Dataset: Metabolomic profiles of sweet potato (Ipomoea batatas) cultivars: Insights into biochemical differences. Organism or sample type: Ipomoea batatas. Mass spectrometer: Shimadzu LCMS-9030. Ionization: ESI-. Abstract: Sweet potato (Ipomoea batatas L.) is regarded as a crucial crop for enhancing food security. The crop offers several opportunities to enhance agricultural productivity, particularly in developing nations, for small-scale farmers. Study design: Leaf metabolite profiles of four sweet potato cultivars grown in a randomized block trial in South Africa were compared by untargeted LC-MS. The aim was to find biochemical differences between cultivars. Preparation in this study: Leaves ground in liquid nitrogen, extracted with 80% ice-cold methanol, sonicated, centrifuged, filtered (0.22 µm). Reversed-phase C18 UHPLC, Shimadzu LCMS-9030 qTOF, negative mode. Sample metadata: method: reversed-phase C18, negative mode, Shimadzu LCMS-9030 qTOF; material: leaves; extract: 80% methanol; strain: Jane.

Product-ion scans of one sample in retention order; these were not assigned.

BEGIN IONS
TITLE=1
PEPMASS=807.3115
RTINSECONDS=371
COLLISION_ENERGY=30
130.943 999
100.933 506
505.183 21
END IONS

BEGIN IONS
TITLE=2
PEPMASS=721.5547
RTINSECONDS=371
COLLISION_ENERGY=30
397.136 999
277.217 587
415.146 410
235.083 125
179.056 63
161.045 50
125.024 49
101.024 47
119.034 46
305.089 45
143.035 45
113.024 37
287.078 34
397.253 30
253.093 24
397.272 22
323.099 22
675.361 21
END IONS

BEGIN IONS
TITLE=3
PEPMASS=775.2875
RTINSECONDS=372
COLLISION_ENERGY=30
775.287 999
729.279 795
451.052 388
116.927 299
END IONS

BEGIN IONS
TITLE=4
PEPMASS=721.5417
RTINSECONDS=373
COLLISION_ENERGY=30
397.136 999
277.217 539
415.146 430
235.082 128
179.056 49
101.024 47
125.024 45
119.034 45
161.045 41
143.035 39
305.088 38
287.078 36
113.024 31
253.093 27
323.099 21
END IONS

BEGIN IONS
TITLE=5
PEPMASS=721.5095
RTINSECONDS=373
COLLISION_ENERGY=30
397.136 999
277.217 576
415.146 428
235.083 124
125.024 52
179.056 50
161.045 48
101.024 46
119.035 42
305.088 38
113.024 35
287.078 35
143.034 32
253.093 30
323.099 22
397.278 21
675.362 20
END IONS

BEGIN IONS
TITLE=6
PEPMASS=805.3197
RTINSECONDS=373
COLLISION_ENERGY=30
128.949 999
129.018 138
397.136 132
130.943 58
END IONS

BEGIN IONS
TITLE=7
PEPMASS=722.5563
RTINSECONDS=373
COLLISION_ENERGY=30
397.136 999
398.139 841
278.221 528
277.218 496
415.147 425
416.150 342
235.083 175
179.056 95
125.024 92
101.024 73
236.086 65
161.045 64
119.035 60
143.034 60
287.077 59
305.087 55
113.024 49
253.093 46
END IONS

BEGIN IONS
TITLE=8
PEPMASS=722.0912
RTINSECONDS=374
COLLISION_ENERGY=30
397.136 999
398.139 835
278.221 492
277.217 437
415.146 399
416.149 317
235.082 156
179.056 90
101.024 68
161.045 67
119.035 59
236.086 57
125.024 53
143.035 48
398.262 47
305.088 46
253.093 41
113.024 40
END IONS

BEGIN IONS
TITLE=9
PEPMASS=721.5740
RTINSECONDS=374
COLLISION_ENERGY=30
397.136 999
277.217 555
415.146 420
235.082 128
125.024 53
161.045 52
179.056 52
101.024 48
305.088 40
287.077 39
119.034 38
143.035 37
113.024 33
277.323 27
253.093 27
397.274 22
END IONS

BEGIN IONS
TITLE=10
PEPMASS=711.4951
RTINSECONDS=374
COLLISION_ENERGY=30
397.136 999
277.218 443
415.146 354
675.362 111
235.084 110
101.024 55
305.088 52
161.046 47
287.075 45
397.740 32
125.025 29
END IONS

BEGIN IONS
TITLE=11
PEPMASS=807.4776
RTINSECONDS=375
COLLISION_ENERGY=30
130.944 999
100.933 588
131.011 24
END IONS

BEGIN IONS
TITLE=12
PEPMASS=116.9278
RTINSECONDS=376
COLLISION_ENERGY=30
100.925 999
END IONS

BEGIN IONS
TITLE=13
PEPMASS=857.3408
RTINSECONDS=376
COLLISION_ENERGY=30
112.986 999
180.972 582
END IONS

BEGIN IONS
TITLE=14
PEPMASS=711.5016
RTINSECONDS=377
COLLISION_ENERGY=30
397.136 999
277.217 408
415.145 400
143.035 89
675.366 89
235.082 87
179.054 72
END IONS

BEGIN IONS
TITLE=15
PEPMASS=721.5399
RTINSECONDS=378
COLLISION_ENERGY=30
397.136 999
277.218 510
415.147 423
235.083 120
179.056 57
161.046 45
119.035 44
305.088 42
101.024 40
125.024 40
143.035 38
113.024 36
287.078 33
253.093 32
277.321 29
397.272 23
675.361 21
END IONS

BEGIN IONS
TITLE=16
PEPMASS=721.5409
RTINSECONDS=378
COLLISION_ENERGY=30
397.136 999
277.217 498
415.146 390
235.082 98
179.056 53
305.088 43
119.035 41
161.045 41
125.024 39
287.078 37
101.024 36
143.034 34
113.024 29
253.092 29
277.322 28
397.258 25
397.272 23
675.361 22
END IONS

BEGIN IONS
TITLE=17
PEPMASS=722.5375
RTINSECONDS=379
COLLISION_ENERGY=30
397.135 999
398.139 784
278.221 470
277.217 449
415.146 361
416.149 274
235.082 154
179.056 93
101.024 61
119.034 60
143.034 59
287.078 57
236.085 57
305.087 55
161.045 54
125.024 53
676.368 38
113.024 37
END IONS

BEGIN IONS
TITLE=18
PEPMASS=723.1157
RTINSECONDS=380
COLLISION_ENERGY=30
398.139 999
399.140 987
397.136 799
277.217 564
417.152 521
278.221 424
416.150 358
415.147 336
279.224 289
235.082 125
125.024 123
101.024 107
179.056 98
161.045 94
119.034 84
237.086 76
236.088 67
143.034 65
END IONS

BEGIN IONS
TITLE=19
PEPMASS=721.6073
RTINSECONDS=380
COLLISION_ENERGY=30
397.136 999
277.217 574
415.146 402
235.082 125
179.056 57
161.045 53
101.024 46
125.024 44
119.035 44
305.088 36
113.024 35
287.077 35
143.035 35
253.094 33
277.320 29
397.257 24
397.273 22
END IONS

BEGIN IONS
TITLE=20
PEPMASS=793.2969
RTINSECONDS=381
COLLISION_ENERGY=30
116.928 999
116.998 22
END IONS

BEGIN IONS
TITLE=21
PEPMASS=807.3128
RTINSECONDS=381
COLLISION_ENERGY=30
130.944 999
100.933 598
131.009 22
END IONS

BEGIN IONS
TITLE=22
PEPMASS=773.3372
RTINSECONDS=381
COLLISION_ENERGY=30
773.348 999
END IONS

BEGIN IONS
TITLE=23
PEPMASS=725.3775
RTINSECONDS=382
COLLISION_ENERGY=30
399.139 999
400.144 810
419.151 651
278.219 635
279.223 478
418.149 440
236.084 381
398.138 329
417.154 182
END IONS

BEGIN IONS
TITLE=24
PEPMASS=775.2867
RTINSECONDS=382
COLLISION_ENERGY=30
775.288 999
739.267 775
451.056 611
387.167 436
116.929 432
371.010 325
431.032 325
167.949 278
244.977 268
373.024 168
END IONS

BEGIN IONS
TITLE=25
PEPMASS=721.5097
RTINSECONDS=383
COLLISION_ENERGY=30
397.136 999
277.218 487
415.146 385
235.082 113
179.056 50
161.045 46
101.024 45
125.024 41
305.088 40
287.078 38
119.035 36
113.024 32
143.034 31
253.093 28
675.361 23
397.276 21
END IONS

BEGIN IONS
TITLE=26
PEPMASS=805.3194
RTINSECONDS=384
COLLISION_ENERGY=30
128.949 999
116.927 190
END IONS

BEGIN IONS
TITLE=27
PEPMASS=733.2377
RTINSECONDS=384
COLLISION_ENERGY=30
733.239 999
614.205 850
689.251 219
687.231 145
586.171 112
END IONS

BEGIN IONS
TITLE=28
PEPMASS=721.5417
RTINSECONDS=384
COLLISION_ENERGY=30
397.136 999
277.217 526
415.146 393
235.082 113
179.056 53
101.024 43
161.045 42
125.024 40
305.088 40
119.034 36
113.024 36
143.035 33
287.077 30
253.093 30
277.323 26
675.361 22
END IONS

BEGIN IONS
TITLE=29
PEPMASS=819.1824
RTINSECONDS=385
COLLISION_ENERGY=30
130.944 999
100.933 473
569.163 167
END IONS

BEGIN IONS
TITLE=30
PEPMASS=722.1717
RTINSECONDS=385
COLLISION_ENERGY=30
397.135 999
398.139 797
278.221 452
277.218 411
415.146 381
416.150 318
235.083 130
179.055 82
125.024 62
119.035 59
161.044 58
143.035 57
101.024 54
305.088 52
236.086 51
398.263 40
676.365 38
397.248 37
END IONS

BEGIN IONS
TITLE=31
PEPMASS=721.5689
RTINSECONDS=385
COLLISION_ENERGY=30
397.136 999
277.217 560
415.146 393
235.082 122
179.056 57
161.045 46
119.035 43
125.024 43
287.078 35
101.024 34
305.088 34
113.024 32
143.035 32
253.093 30
397.258 26
397.271 24
END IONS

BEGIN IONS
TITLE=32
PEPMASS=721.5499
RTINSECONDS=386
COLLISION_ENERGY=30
397.136 999
277.217 550
415.146 442
235.083 128
179.056 62
125.024 53
101.024 47
305.088 47
119.035 42
143.034 40
161.045 38
113.024 38
287.077 33
397.258 31
253.093 29
675.362 24
397.272 23
END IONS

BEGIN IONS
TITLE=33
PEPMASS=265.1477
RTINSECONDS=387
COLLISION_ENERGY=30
265.147 999
END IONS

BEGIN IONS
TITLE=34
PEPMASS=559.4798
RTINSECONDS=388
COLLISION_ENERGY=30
277.217 999
253.093 111
277.325 50
END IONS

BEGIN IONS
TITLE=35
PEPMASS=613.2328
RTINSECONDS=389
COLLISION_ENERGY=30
100.933 999
116.928 856
435.184 644
577.211 318
167.952 307
268.977 281
387.163 259
154.945 249
156.959 204
194.939 151
180.958 142
262.963 118
155.951 91
END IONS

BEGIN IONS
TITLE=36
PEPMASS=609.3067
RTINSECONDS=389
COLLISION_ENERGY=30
141.423 999
END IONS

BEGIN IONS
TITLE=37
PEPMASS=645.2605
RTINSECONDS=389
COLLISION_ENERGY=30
100.933 999
130.944 824
END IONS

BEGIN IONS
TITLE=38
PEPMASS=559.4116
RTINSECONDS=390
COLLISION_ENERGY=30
277.217 999
253.093 117
277.337 20
END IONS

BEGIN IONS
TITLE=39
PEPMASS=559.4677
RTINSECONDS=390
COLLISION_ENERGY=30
277.217 999
253.093 111
277.334 20
END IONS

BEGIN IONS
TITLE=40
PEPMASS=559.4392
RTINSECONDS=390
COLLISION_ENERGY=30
277.217 999
253.093 114
277.338 21
END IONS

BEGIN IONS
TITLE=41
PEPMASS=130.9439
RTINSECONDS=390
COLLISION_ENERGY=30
100.934 999
END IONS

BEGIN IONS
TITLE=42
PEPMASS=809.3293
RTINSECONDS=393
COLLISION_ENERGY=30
130.944 999
100.934 570
497.220 46
313.334 38
END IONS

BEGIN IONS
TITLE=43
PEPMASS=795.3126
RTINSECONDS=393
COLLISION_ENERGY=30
116.928 999
661.017 28
END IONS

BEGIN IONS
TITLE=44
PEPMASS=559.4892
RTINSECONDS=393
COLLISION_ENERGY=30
277.217 999
253.093 122
277.317 24
277.333 23
END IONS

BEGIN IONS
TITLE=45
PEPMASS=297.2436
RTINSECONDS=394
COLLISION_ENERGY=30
183.012 999
297.242 813
END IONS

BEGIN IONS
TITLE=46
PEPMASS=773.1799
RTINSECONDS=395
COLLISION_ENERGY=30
130.944 999
100.933 479
END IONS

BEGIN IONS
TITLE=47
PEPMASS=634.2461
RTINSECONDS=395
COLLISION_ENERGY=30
116.928 999
426.469 37
END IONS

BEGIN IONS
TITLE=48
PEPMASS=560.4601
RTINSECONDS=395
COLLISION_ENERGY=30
278.220 999
277.217 571
253.093 103
254.096 62
278.315 25
278.332 21
161.045 20
END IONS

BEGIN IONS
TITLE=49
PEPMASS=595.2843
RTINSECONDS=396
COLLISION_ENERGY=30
527.288 999
277.217 918
249.062 427
END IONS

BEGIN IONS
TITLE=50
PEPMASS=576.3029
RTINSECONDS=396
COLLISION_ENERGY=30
225.011 999
END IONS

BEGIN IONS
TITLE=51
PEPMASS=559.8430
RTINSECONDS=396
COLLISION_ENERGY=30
278.221 999
277.217 739
253.093 155
254.096 64
161.046 24
277.306 20
END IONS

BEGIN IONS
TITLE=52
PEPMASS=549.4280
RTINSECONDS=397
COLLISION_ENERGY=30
277.217 999
END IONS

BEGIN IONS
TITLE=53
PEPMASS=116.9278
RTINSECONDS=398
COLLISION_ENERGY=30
100.925 999
100.110 343
END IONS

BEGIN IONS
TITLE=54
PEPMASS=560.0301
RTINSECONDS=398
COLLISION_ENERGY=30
278.221 999
277.217 565
253.093 106
254.097 58
278.333 27
END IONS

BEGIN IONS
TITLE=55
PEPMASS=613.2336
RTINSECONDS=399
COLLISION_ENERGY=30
100.933 999
116.929 861
435.183 591
387.166 427
316.996 301
361.148 263
577.211 245
156.960 208
533.229 203
167.953 193
298.987 186
415.158 178
226.964 169
172.953 153
194.938 145
268.975 144
613.236 135
196.954 119
END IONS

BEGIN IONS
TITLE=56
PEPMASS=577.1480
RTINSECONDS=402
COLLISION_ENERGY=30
225.008 999
164.986 261
299.045 221
277.217 132
152.986 123
206.997 106
243.018 102
148.991 76
125.024 73
182.997 61
122.976 41
134.976 38
END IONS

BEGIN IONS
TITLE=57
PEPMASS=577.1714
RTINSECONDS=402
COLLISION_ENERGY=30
225.007 999
164.986 261
299.045 220
152.986 136
277.218 126
206.997 107
243.018 107
148.991 81
125.024 73
182.997 46
122.975 44
134.976 40
END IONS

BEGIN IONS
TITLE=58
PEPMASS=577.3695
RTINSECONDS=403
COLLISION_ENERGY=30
225.007 999
164.986 253
299.044 223
277.218 132
152.986 119
206.997 115
243.018 96
125.024 77
148.991 76
182.997 50
134.976 43
122.976 41
END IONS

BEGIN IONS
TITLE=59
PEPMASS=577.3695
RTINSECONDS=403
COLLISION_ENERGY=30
225.007 999
164.986 246
299.044 238
277.217 142
152.986 135
243.018 111
206.997 102
125.024 82
148.991 82
182.997 52
134.975 46
122.975 40
END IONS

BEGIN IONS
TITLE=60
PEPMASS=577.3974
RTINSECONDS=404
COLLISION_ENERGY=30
225.008 999
164.986 249
299.045 212
277.217 141
152.986 113
206.997 111
243.018 100
148.991 87
125.024 80
182.997 47
122.975 39
134.975 37
END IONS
